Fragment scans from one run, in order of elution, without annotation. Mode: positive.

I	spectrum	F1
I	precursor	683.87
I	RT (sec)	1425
"m/z (Th)","rel. int. %"
"298.69","6"
"354.71","12"
"358.42","49"
"370.90","4"
"428.70","100"
"444.40","6"
"460.14","11"
END

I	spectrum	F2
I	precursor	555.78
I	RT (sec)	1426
"m/z (Th)","rel. int. %"
"179.79","21"
"287.49","26"
"326.64","39"
"327.97","15"
"374.66","26"
"438.27","9"
"443.98","43"
"451.06","59"
"537.02","15"
"556.02","100"
END

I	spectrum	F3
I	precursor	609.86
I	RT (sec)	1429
"m/z (Th)","rel. int. %"
"269.06","7"
"282.86","6"
"298.42","25"
"316.16","13"
"354.71","100"
"372.12","6"
"383.61","6"
"385.12","14"
"386.31","65"
"414.77","8"
END

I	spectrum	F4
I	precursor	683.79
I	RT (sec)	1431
"m/z (Th)","rel. int. %"
"238.43","7"
"330.02","5"
"354.80","18"
"358.36","28"
"372.47","6"
"428.73","100"
"460.24","6"
"564.42","8"
END

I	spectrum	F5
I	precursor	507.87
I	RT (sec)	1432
"m/z (Th)","rel. int. %"
"236.95","22"
"392.26","34"
"395.79","45"
"425.81","55"
"427.18","54"
"429.39","41"
"475.77","22"
"490.30","34"
"506.24","28"
"508.14","100"
END

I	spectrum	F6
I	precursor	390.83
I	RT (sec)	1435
"m/z (Th)","rel. int. %"
"112.60","6"
"148.86","100"
"162.85","7"
"166.66","58"
"180.52","9"
"260.40","24"
"278.65","84"
END

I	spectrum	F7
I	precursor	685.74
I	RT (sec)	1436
"m/z (Th)","rel. int. %"
"354.90","6"
"355.86","8"
"358.51","11"
"359.54","11"
"428.67","61"
"429.75","100"
"430.79","7"
"445.80","6"
"460.36","9"
"461.40","9"
END

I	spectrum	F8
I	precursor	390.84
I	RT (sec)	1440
"m/z (Th)","rel. int. %"
"112.52","5"
"148.90","100"
"162.86","9"
"166.63","62"
"180.61","11"
"259.60","6"
"260.47","20"
"278.66","97"
END

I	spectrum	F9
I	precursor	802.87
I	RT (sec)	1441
"m/z (Th)","rel. int. %"
"302.64","18"
"535.07","16"
"546.10","46"
"573.88","95"
"671.94","16"
"689.66","85"
"728.96","34"
"785.87","15"
"802.98","100"
END

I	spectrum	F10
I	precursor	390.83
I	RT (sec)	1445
"m/z (Th)","rel. int. %"
"112.54","7"
"148.90","100"
"162.94","8"
"166.67","62"
"180.59","7"
"259.84","5"
"260.45","27"
"277.98","7"
"278.67","94"
END

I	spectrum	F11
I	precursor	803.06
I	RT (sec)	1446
"m/z (Th)","rel. int. %"
"413.09","100"
"431.00","12"
"492.55","16"
"566.95","21"
"574.83","11"
"697.09","18"
"701.51","34"
"712.97","28"
"784.90","11"
"801.39","15"
END

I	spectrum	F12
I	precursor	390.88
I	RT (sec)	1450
"m/z (Th)","rel. int. %"
"112.56","7"
"148.89","100"
"162.82","8"
"166.64","58"
"180.63","11"
"260.35","25"
"278.63","94"
END

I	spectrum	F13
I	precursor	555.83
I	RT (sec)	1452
"m/z (Th)","rel. int. %"
"208.51","27"
"327.85","64"
"338.92","21"
"424.73","40"
"459.02","32"
"462.79","45"
"519.85","25"
"538.13","21"
"546.45","100"
"555.87","89"
END

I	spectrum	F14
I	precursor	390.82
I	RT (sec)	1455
"m/z (Th)","rel. int. %"
"112.57","5"
"148.87","100"
"162.92","10"
"166.65","56"
"180.64","12"
"259.64","8"
"260.47","21"
"278.65","77"
END

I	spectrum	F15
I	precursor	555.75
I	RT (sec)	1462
"m/z (Th)","rel. int. %"
"326.81","22"
"328.16","26"
"364.84","49"
"375.45","49"
"412.29","42"
"427.35","52"
"466.89","37"
"499.32","54"
"507.96","23"
"546.57","100"
END

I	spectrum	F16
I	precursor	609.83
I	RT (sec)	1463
"m/z (Th)","rel. int. %"
"238.46","27"
"282.88","16"
"298.07","18"
"298.80","29"
"354.76","100"
"369.25","25"
"385.66","14"
"386.31","89"
"576.71","14"
"592.45","14"
END

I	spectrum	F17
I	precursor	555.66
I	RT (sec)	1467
"m/z (Th)","rel. int. %"
"325.90","15"
"362.60","44"
"366.78","100"
"368.89","57"
"370.78","31"
"372.22","20"
"439.69","36"
"453.15","19"
"536.85","38"
"550.93","16"
END

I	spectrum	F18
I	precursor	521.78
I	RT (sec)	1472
"m/z (Th)","rel. int. %"
"298.41","25"
"313.43","22"
"351.20","20"
"364.78","16"
"394.74","14"
"409.64","100"
"504.46","27"
"505.08","17"
"509.13","16"
"521.95","39"
END

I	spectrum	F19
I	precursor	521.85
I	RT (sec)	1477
"m/z (Th)","rel. int. %"
"237.75","20"
"299.54","84"
"327.13","12"
"365.58","18"
"373.83","19"
"409.63","60"
"431.09","18"
"460.94","35"
"489.71","43"
"522.17","100"
END

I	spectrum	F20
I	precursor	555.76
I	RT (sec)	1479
"m/z (Th)","rel. int. %"
"326.91","47"
"328.21","39"
"361.47","40"
"424.24","30"
"506.32","100"
"512.04","31"
"514.41","25"
"531.93","31"
"538.99","42"
"556.14","83"
END

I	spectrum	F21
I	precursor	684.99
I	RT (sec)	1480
"m/z (Th)","rel. int. %"
"298.64","5"
"354.67","12"
"358.53","20"
"359.48","4"
"372.59","4"
"390.54","5"
"428.73","100"
"429.75","29"
"444.79","5"
"460.57","12"
END

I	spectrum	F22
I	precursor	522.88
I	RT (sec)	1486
"m/z (Th)","rel. int. %"
"302.58","19"
"316.18","16"
"366.53","20"
"390.71","23"
"391.73","22"
"395.35","27"
"407.78","23"
"409.55","100"
"410.64","65"
"522.93","52"
END

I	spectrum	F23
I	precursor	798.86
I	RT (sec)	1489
"m/z (Th)","rel. int. %"
"413.98","100"
"555.95","28"
"745.61","25"
END

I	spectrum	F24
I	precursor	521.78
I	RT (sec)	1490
"m/z (Th)","rel. int. %"
"206.74","49"
"250.87","18"
"298.12","31"
"365.23","100"
"406.07","17"
"409.06","56"
"409.80","44"
"416.55","14"
"503.34","35"
"504.70","51"
END

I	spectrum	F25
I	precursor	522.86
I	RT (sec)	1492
"m/z (Th)","rel. int. %"
"329.11","21"
"366.50","19"
"390.34","15"
"391.20","28"
"391.91","42"
"395.72","13"
"409.76","40"
"410.62","100"
"467.21","12"
"522.82","95"
END

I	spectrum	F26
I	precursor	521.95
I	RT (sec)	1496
"m/z (Th)","rel. int. %"
"183.74","13"
"213.66","16"
"253.75","22"
"297.10","15"
"397.29","15"
"410.02","100"
"475.87","32"
"504.11","27"
"505.62","12"
"522.28","86"
END

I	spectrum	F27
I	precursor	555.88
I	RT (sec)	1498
"m/z (Th)","rel. int. %"
"326.16","100"
"327.05","44"
"329.56","24"
"342.31","27"
"390.80","56"
"438.97","34"
"442.26","19"
"443.39","34"
"536.96","20"
"539.21","30"
END

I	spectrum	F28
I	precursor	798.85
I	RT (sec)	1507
"m/z (Th)","rel. int. %"
"380.40","100"
"444.69","73"
"590.09","4"
END

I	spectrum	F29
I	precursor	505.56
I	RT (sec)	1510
"m/z (Th)","rel. int. %"
"161.83","19"
"297.74","26"
"298.50","21"
"301.78","52"
"390.75","64"
"414.89","21"
"460.91","22"
"472.89","71"
"477.90","100"
"486.92","28"
END

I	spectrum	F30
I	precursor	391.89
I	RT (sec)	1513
"m/z (Th)","rel. int. %"
"148.86","79"
"162.92","6"
"166.03","4"
"166.72","29"
"180.69","5"
"259.09","5"
"259.78","7"
"260.45","43"
"278.65","100"
END

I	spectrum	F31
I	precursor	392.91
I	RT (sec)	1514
"m/z (Th)","rel. int. %"
"148.87","80"
"149.92","52"
"162.82","8"
"166.65","34"
"167.62","25"
"260.34","29"
"261.38","52"
"278.65","53"
"279.68","100"
"280.72","11"
END

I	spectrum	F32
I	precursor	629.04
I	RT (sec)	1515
"m/z (Th)","rel. int. %"
"270.41","14"
"308.54","13"
"314.77","14"
"382.95","11"
"383.98","17"
"386.19","14"
"387.53","11"
"596.92","45"
"611.10","18"
"629.11","100"
END

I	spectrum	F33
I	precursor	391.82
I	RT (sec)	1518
"m/z (Th)","rel. int. %"
"112.58","6"
"148.87","75"
"162.86","7"
"166.64","42"
"180.64","8"
"259.26","5"
"260.35","48"
"278.63","100"
END

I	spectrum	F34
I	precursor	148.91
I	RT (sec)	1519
"m/z (Th)","rel. int. %"
"85.77","71"
"99.39","10"
"100.54","26"
"121.73","15"
"131.07","6"
"132.84","12"
"134.93","8"
"148.92","100"
END

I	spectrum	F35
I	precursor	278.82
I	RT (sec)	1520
"m/z (Th)","rel. int. %"
"147.03","6"
"148.76","34"
"163.01","8"
"165.66","6"
"166.65","100"
"204.55","18"
"205.56","6"
"209.89","7"
"260.70","13"
"278.85","48"
END

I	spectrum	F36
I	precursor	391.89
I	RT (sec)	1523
"m/z (Th)","rel. int. %"
"112.48","5"
"148.88","76"
"162.85","6"
"166.66","36"
"180.73","7"
"259.26","6"
"260.38","54"
"278.66","100"
END

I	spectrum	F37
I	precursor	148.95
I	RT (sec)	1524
"m/z (Th)","rel. int. %"
"85.77","28"
"100.57","29"
"103.52","2"
"104.73","3"
"107.08","3"
"121.77","6"
"132.76","8"
"134.92","2"
"147.20","5"
"148.95","100"
END

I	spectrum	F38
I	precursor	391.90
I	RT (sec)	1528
"m/z (Th)","rel. int. %"
"112.56","5"
"148.92","64"
"162.87","5"
"166.65","40"
"180.65","7"
"260.30","55"
"277.90","5"
"278.66","100"
END

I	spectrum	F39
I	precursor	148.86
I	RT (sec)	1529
"m/z (Th)","rel. int. %"
"83.72","3"
"85.84","36"
"100.52","27"
"101.73","3"
"116.30","2"
"120.83","7"
"121.72","7"
"129.71","4"
"130.66","7"
"148.81","100"
END

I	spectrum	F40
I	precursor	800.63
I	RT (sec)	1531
"m/z (Th)","rel. int. %"
"768.95","70"
"800.50","100"
END

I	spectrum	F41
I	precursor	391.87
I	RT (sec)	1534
"m/z (Th)","rel. int. %"
"112.58","5"
"148.89","66"
"162.89","5"
"166.66","30"
"180.66","6"
"260.38","44"
"278.62","100"
END

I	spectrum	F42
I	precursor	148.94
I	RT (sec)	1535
"m/z (Th)","rel. int. %"
"85.80","30"
"99.91","4"
"100.64","32"
"104.51","5"
"120.70","5"
"121.85","11"
"129.82","3"
"132.76","9"
"134.81","6"
"148.85","100"
END

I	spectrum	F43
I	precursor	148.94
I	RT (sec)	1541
"m/z (Th)","rel. int. %"
"85.80","50"
"99.61","6"
"100.52","32"
"116.35","3"
"120.87","3"
"121.76","23"
"129.67","3"
"132.84","16"
"135.07","4"
"148.92","100"
END

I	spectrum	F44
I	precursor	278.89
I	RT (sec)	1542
"m/z (Th)","rel. int. %"
"147.09","5"
"148.77","22"
"166.63","99"
"204.07","9"
"204.68","5"
"278.97","100"
END

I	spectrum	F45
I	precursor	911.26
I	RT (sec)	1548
"m/z (Th)","rel. int. %"
"356.65","44"
"358.75","42"
"390.31","40"
"430.80","54"
"534.49","36"
"648.90","56"
"846.45","45"
"873.22","42"
"892.53","77"
"911.36","100"
END

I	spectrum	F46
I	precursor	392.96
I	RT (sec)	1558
"m/z (Th)","rel. int. %"
"148.83","74"
"149.84","43"
"166.66","32"
"167.65","24"
"180.60","10"
"260.59","38"
"261.55","30"
"278.64","52"
"279.70","100"
"280.70","16"
END

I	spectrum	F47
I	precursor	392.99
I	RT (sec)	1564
"m/z (Th)","rel. int. %"
"148.89","91"
"149.84","54"
"166.69","33"
"167.67","24"
"180.79","12"
"260.61","19"
"261.44","47"
"278.61","37"
"279.66","100"
"280.67","19"
END

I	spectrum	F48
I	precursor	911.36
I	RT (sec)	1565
"m/z (Th)","rel. int. %"
"430.73","52"
"458.93","25"
"463.17","26"
"494.35","22"
"666.67","43"
"755.86","24"
"786.07","31"
"845.67","28"
"893.76","35"
"911.32","100"
END

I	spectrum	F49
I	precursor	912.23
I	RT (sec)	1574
"m/z (Th)","rel. int. %"
"360.29","49"
"456.73","78"
"516.65","35"
"562.27","37"
"569.18","39"
"693.93","67"
"721.32","31"
"822.16","31"
"893.26","100"
"908.69","33"
END

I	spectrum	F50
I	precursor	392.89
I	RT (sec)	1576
"m/z (Th)","rel. int. %"
"113.50","6"
"148.86","67"
"149.89","33"
"166.62","24"
"167.67","27"
"180.58","8"
"260.43","14"
"261.40","40"
"278.64","47"
"279.71","100"
END

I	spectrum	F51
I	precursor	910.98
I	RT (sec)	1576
"m/z (Th)","rel. int. %"
"358.20","47"
"501.02","34"
"613.91","26"
"790.92","36"
"792.65","30"
"873.29","71"
"875.51","45"
"891.85","33"
"892.96","40"
"911.30","100"
END

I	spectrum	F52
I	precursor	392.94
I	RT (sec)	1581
"m/z (Th)","rel. int. %"
"148.86","86"
"149.87","45"
"162.93","12"
"166.66","42"
"167.71","14"
"260.35","28"
"261.41","50"
"278.69","68"
"279.70","100"
"280.71","13"
END

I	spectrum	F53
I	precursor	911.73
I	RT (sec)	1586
"m/z (Th)","rel. int. %"
"299.42","54"
"359.10","26"
"543.24","42"
"547.12","35"
"617.08","52"
"795.88","25"
"845.76","49"
"875.46","21"
"893.17","53"
"911.33","100"
END

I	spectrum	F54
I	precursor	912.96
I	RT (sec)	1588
"m/z (Th)","rel. int. %"
"358.83","12"
"589.69","34"
"714.98","18"
"732.65","30"
"795.22","26"
"831.24","23"
"835.96","25"
"846.20","12"
"848.98","17"
"911.43","100"
END

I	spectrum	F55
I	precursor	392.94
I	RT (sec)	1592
"m/z (Th)","rel. int. %"
"112.56","9"
"148.89","87"
"149.92","42"
"166.68","46"
"167.69","27"
"260.39","37"
"261.44","52"
"278.61","79"
"279.65","100"
"280.69","14"
END

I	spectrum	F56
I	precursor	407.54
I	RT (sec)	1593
"m/z (Th)","rel. int. %"
"131.53","42"
"242.97","28"
"275.77","49"
"278.52","100"
"289.61","43"
"291.98","29"
"350.60","28"
"376.75","43"
"379.15","46"
"389.33","56"
END

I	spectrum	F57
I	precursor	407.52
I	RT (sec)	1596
"m/z (Th)","rel. int. %"
"118.04","100"
"164.59","62"
"183.96","36"
"220.37","43"
"255.54","71"
"276.71","49"
"341.90","62"
"350.83","31"
"388.55","37"
"394.11","43"
END

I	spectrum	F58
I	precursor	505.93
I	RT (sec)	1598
"m/z (Th)","rel. int. %"
"194.55","10"
"221.71","43"
"265.49","15"
"300.54","36"
"301.42","10"
"434.75","34"
"447.62","21"
"462.22","14"
"477.05","13"
"506.25","100"
END

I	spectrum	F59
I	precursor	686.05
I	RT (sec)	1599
"m/z (Th)","rel. int. %"
"300.16","41"
"354.44","47"
"358.24","100"
"360.28","90"
"390.69","31"
"428.72","35"
"429.93","36"
"460.33","55"
"685.76","94"
"686.42","80"
END

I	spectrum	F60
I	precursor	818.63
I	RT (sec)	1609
"m/z (Th)","rel. int. %"
"321.12","22"
"535.50","92"
"562.67","100"
"686.54","21"
"706.68","82"
"757.48","16"
"801.44","11"
END

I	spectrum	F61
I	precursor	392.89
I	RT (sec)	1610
"m/z (Th)","rel. int. %"
"148.87","64"
"149.86","49"
"166.67","47"
"167.69","18"
"180.52","7"
"259.78","8"
"260.46","27"
"261.41","50"
"278.69","51"
"279.65","100"
END

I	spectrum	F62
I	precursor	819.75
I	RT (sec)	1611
"m/z (Th)","rel. int. %"
"462.79","43"
"699.23","11"
"720.13","78"
"775.40","34"
"819.92","100"
END

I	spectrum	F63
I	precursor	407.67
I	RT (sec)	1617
"m/z (Th)","rel. int. %"
"164.82","44"
"165.84","18"
"208.95","17"
"263.26","32"
"269.97","32"
"308.46","33"
"322.75","20"
"347.21","20"
"388.91","100"
"390.91","45"
END

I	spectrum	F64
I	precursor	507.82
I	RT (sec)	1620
"m/z (Th)","rel. int. %"
"262.74","32"
"351.91","32"
"363.35","28"
"391.06","29"
"392.74","39"
"394.56","11"
"425.07","25"
"463.23","7"
"488.91","7"
"508.20","100"
END

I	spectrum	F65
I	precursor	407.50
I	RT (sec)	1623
"m/z (Th)","rel. int. %"
"132.69","36"
"148.91","36"
"179.64","19"
"208.71","33"
"253.86","26"
"264.92","32"
"305.78","29"
"319.79","15"
"334.07","36"
"388.83","100"
END

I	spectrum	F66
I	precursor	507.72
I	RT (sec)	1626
"m/z (Th)","rel. int. %"
"310.20","37"
"373.53","26"
"380.23","31"
"390.21","28"
"391.43","100"
"392.61","40"
"446.89","26"
"464.73","33"
"489.01","26"
"507.82","48"
END

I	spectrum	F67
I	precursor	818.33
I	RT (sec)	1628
"m/z (Th)","rel. int. %"
"369.95","41"
"536.04","100"
"717.93","46"
"767.37","19"
"799.68","6"
"802.56","65"
END

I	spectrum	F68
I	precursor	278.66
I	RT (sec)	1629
"m/z (Th)","rel. int. %"
"142.80","7"
"148.79","64"
"165.82","17"
"166.61","100"
"198.20","12"
"204.77","19"
"218.81","8"
"235.98","11"
"260.61","10"
"279.05","85"
END

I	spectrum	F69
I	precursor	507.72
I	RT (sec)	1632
"m/z (Th)","rel. int. %"
"165.75","30"
"245.01","25"
"374.74","23"
"390.67","28"
"392.11","48"
"426.52","28"
"467.54","25"
"488.75","35"
"489.35","100"
"491.15","45"
END

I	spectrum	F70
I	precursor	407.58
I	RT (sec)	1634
"m/z (Th)","rel. int. %"
"164.88","17"
"182.76","33"
"232.14","34"
"263.50","34"
"268.09","66"
"276.97","21"
"279.00","38"
"370.92","24"
"388.81","78"
"390.17","100"
END

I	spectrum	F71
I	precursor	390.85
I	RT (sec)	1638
"m/z (Th)","rel. int. %"
"112.49","4"
"148.89","100"
"162.91","6"
"166.65","61"
"180.59","8"
"260.41","29"
"278.62","97"
END

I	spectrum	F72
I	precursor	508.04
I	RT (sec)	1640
"m/z (Th)","rel. int. %"
"244.05","35"
"262.98","17"
"280.30","15"
"301.39","36"
"375.72","32"
"383.04","18"
"395.66","13"
"447.05","12"
"450.18","13"
"508.08","100"
END

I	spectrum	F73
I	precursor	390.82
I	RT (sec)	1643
"m/z (Th)","rel. int. %"
"112.47","5"
"148.87","100"
"162.86","10"
"166.66","57"
"180.55","7"
"259.84","11"
"260.48","12"
"278.58","84"
END

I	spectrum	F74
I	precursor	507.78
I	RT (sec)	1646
"m/z (Th)","rel. int. %"
"164.75","12"
"344.72","20"
"358.85","100"
"365.27","18"
"391.88","68"
"450.14","16"
"488.90","54"
"490.63","10"
"508.11","94"
END

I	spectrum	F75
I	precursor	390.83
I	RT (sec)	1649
"m/z (Th)","rel. int. %"
"112.57","5"
"148.89","100"
"162.82","8"
"166.67","53"
"180.59","8"
"260.36","20"
"278.65","70"
END

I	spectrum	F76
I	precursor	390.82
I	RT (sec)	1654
"m/z (Th)","rel. int. %"
"112.49","4"
"148.85","100"
"162.87","11"
"166.64","63"
"180.74","11"
"260.41","26"
"278.61","90"
"390.57","5"
END

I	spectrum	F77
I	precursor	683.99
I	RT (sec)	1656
"m/z (Th)","rel. int. %"
"238.71","22"
"268.53","30"
"284.68","24"
"296.63","33"
"358.49","100"
"372.60","23"
"428.73","67"
"460.27","65"
"666.30","17"
END

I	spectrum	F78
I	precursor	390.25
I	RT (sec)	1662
"m/z (Th)","rel. int. %"
"120.83","13"
"148.81","100"
"166.75","87"
"167.45","12"
"277.19","22"
"278.76","69"
"316.92","12"
"334.99","23"
"375.17","13"
"390.05","57"
END

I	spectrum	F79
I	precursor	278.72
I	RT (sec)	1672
"m/z (Th)","rel. int. %"
"112.72","5"
"146.78","13"
"148.57","11"
"165.97","11"
"166.58","100"
"266.07","5"
"278.92","93"
END

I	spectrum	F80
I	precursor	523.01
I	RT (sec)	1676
"m/z (Th)","rel. int. %"
"199.01","10"
"262.91","7"
"390.65","19"
"391.79","75"
"407.93","11"
"409.44","36"
"410.58","35"
"478.89","12"
"491.14","16"
"523.13","100"
END

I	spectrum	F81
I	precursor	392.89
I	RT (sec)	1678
"m/z (Th)","rel. int. %"
"148.88","86"
"149.84","58"
"162.85","8"
"166.67","48"
"167.74","31"
"180.58","10"
"260.32","39"
"261.41","48"
"278.71","64"
"279.65","100"
END

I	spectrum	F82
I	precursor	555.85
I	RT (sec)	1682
"m/z (Th)","rel. int. %"
"247.03","12"
"326.85","7"
"366.67","5"
"370.88","10"
"387.83","9"
"389.77","14"
"390.91","100"
"461.29","5"
"508.81","8"
"537.46","5"
END

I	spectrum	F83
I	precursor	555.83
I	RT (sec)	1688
"m/z (Th)","rel. int. %"
"326.93","11"
"328.15","9"
"370.23","11"
"390.57","100"
"438.04","8"
"495.11","17"
"497.29","41"
"517.48","8"
"525.00","15"
"537.92","13"
END

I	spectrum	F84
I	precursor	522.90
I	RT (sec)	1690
"m/z (Th)","rel. int. %"
"243.49","18"
"268.69","10"
"300.68","14"
"319.23","9"
"396.07","10"
"407.71","46"
"409.76","62"
"410.75","41"
"504.79","25"
"523.03","100"
END

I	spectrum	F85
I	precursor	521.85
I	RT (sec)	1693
"m/z (Th)","rel. int. %"
"253.41","18"
"267.80","23"
"277.78","41"
"298.65","8"
"299.65","15"
"300.37","32"
"409.73","100"
"413.28","29"
"505.02","35"
END

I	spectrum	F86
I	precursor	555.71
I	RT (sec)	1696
"m/z (Th)","rel. int. %"
"245.04","34"
"325.83","63"
"327.88","88"
"343.74","32"
"371.17","91"
"390.74","54"
"394.77","30"
"400.91","40"
"498.20","100"
"511.37","27"
END

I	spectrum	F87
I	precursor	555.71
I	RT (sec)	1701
"m/z (Th)","rel. int. %"
"206.70","67"
"211.52","17"
"222.85","32"
"302.66","55"
"365.39","55"
"390.58","67"
"483.01","41"
"483.84","48"
"486.12","38"
"522.91","100"
END

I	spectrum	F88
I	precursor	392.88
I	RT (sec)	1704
"m/z (Th)","rel. int. %"
"148.90","76"
"149.88","57"
"150.81","18"
"166.67","42"
"167.68","18"
"260.59","26"
"261.42","29"
"278.66","53"
"279.66","100"
"280.76","17"
END

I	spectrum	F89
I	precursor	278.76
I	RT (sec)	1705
"m/z (Th)","rel. int. %"
"148.74","41"
"165.09","7"
"166.00","8"
"166.60","100"
"180.28","17"
"204.57","14"
"246.75","5"
"260.82","6"
"278.85","67"
END

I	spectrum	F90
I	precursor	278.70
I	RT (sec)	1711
"m/z (Th)","rel. int. %"
"135.60","5"
"148.79","25"
"166.59","95"
"198.07","6"
"204.65","20"
"233.91","11"
"250.79","9"
"259.46","7"
"260.86","6"
"278.98","100"
END

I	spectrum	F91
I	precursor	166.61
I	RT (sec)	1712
"m/z (Th)","rel. int. %"
"106.69","7"
"119.82","41"
"120.92","13"
"122.82","7"
"124.79","10"
"138.69","20"
"148.78","100"
"149.53","5"
"166.93","97"
END

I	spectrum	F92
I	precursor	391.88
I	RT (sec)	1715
"m/z (Th)","rel. int. %"
"112.40","7"
"148.88","80"
"162.90","5"
"166.65","38"
"180.67","6"
"258.84","4"
"260.38","53"
"278.64","100"
END

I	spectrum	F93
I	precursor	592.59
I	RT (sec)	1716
"m/z (Th)","rel. int. %"
"323.82","31"
"433.79","70"
"465.35","100"
"466.33","15"
"479.82","15"
"493.62","37"
"503.82","36"
"504.98","48"
"559.37","12"
"574.22","27"
END

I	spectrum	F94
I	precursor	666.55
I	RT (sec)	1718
"m/z (Th)","rel. int. %"
"491.85","24"
"553.77","24"
"565.93","24"
"585.43","83"
"592.43","82"
"610.10","100"
"619.33","21"
"647.62","26"
"666.24","14"
END

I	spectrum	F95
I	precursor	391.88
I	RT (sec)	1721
"m/z (Th)","rel. int. %"
"148.87","72"
"166.68","30"
"259.31","7"
"260.38","44"
"278.61","100"
END

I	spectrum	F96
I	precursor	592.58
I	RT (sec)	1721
"m/z (Th)","rel. int. %"
"261.45","24"
"367.78","23"
"435.21","38"
"457.07","9"
"465.26","100"
"477.26","19"
"479.60","66"
"559.76","39"
END

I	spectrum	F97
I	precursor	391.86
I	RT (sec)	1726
"m/z (Th)","rel. int. %"
"148.87","70"
"166.68","34"
"180.67","5"
"259.29","7"
"260.41","47"
"278.63","100"
END

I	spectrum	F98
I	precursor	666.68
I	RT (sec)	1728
"m/z (Th)","rel. int. %"
"489.95","7"
"537.70","12"
"609.20","38"
"610.34","5"
"634.88","36"
"666.36","100"
END

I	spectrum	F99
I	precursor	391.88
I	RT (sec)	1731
"m/z (Th)","rel. int. %"
"112.44","6"
"148.86","73"
"162.84","5"
"166.65","34"
"260.25","59"
"278.64","100"
END

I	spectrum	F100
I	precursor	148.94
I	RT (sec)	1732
"m/z (Th)","rel. int. %"
"104.93","1"
"106.87","1"
"120.90","2"
"122.09","1"
"123.09","1"
"130.48","2"
"148.85","100"
END

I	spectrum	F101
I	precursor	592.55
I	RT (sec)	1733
"m/z (Th)","rel. int. %"
"372.36","26"
"403.57","100"
"420.16","93"
"421.11","57"
"433.82","87"
"479.66","16"
"547.47","54"
"574.29","28"
END

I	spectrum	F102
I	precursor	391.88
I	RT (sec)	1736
"m/z (Th)","rel. int. %"
"112.57","5"
"148.86","84"
"166.65","34"
"259.37","5"
"260.40","47"
"278.65","100"
END

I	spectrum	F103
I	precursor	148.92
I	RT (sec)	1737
"m/z (Th)","rel. int. %"
"100.64","1"
"104.86","3"
"106.03","1"
"106.93","1"
"120.86","1"
"121.86","1"
"130.56","3"
"132.90","1"
"148.87","100"
END

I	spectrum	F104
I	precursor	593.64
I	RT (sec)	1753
"m/z (Th)","rel. int. %"
"266.84","62"
"298.56","100"
"465.03","30"
"504.83","35"
"538.18","77"
"561.21","71"
"564.26","16"
"578.63","51"
END

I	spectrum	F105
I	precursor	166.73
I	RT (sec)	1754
"m/z (Th)","rel. int. %"
"106.81","9"
"119.81","17"
"120.70","4"
"123.04","6"
"124.73","6"
"138.08","6"
"138.81","10"
"148.78","79"
"162.85","4"
"166.86","100"
END

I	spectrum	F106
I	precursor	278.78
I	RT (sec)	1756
"m/z (Th)","rel. int. %"
"148.90","71"
"166.68","100"
"178.85","17"
"193.63","11"
"204.38","38"
"231.29","13"
"250.78","24"
"255.90","7"
"260.06","12"
"278.94","97"
END

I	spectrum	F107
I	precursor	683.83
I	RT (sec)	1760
"m/z (Th)","rel. int. %"
"284.62","4"
"354.79","11"
"358.40","44"
"428.73","100"
"460.43","5"
END

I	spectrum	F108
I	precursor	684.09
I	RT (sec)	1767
"m/z (Th)","rel. int. %"
"354.84","10"
"358.43","28"
"428.75","100"
"683.70","6"
END

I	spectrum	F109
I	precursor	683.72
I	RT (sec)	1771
"m/z (Th)","rel. int. %"
"284.64","5"
"354.79","10"
"358.48","32"
"372.47","5"
"428.74","100"
END

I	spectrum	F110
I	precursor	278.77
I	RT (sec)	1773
"m/z (Th)","rel. int. %"
"112.40","20"
"148.94","20"
"162.98","18"
"166.71","72"
"194.81","11"
"204.59","18"
"232.28","14"
"241.67","19"
"242.87","15"
"278.96","100"
END

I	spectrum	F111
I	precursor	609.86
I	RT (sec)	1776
"m/z (Th)","rel. int. %"
"238.48","6"
"284.65","22"
"298.50","15"
"354.77","100"
"370.69","6"
"386.45","8"
"576.65","5"
"609.70","5"
END

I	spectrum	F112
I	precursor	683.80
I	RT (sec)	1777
"m/z (Th)","rel. int. %"
"354.78","13"
"358.43","40"
"428.75","100"
END

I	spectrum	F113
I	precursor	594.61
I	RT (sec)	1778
"m/z (Th)","rel. int. %"
"450.67","72"
"517.50","35"
"531.12","100"
"557.96","41"
"564.92","27"
"579.25","73"
END

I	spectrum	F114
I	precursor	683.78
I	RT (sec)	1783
"m/z (Th)","rel. int. %"
"354.77","12"
"358.41","31"
"428.73","100"
END

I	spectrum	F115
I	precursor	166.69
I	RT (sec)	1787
"m/z (Th)","rel. int. %"
"104.80","5"
"108.91","3"
"119.93","4"
"120.79","5"
"122.12","6"
"138.73","8"
"148.79","75"
"166.85","100"
END

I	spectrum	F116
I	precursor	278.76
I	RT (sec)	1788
"m/z (Th)","rel. int. %"
"138.92","8"
"148.78","45"
"166.58","100"
"204.54","20"
"233.99","5"
"235.86","14"
"242.67","15"
"260.47","17"
"265.69","16"
"279.03","78"
END

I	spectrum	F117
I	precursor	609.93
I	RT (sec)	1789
"m/z (Th)","rel. int. %"
"238.57","5"
"284.72","14"
"298.50","12"
"354.76","100"
"370.71","7"
"372.42","5"
"386.46","5"
"609.79","8"
END

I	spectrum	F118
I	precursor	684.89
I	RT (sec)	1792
"m/z (Th)","rel. int. %"
"285.82","4"
"354.64","8"
"355.81","5"
"358.35","21"
"359.45","12"
"428.76","100"
"429.74","43"
END

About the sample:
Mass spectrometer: LCQ Advantage
Run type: medium control
Treatment: taurolithocholic acid (TLCA)
Project: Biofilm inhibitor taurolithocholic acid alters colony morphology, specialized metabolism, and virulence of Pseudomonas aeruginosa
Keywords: Bile acids, biofilms, taurolithocholic acid
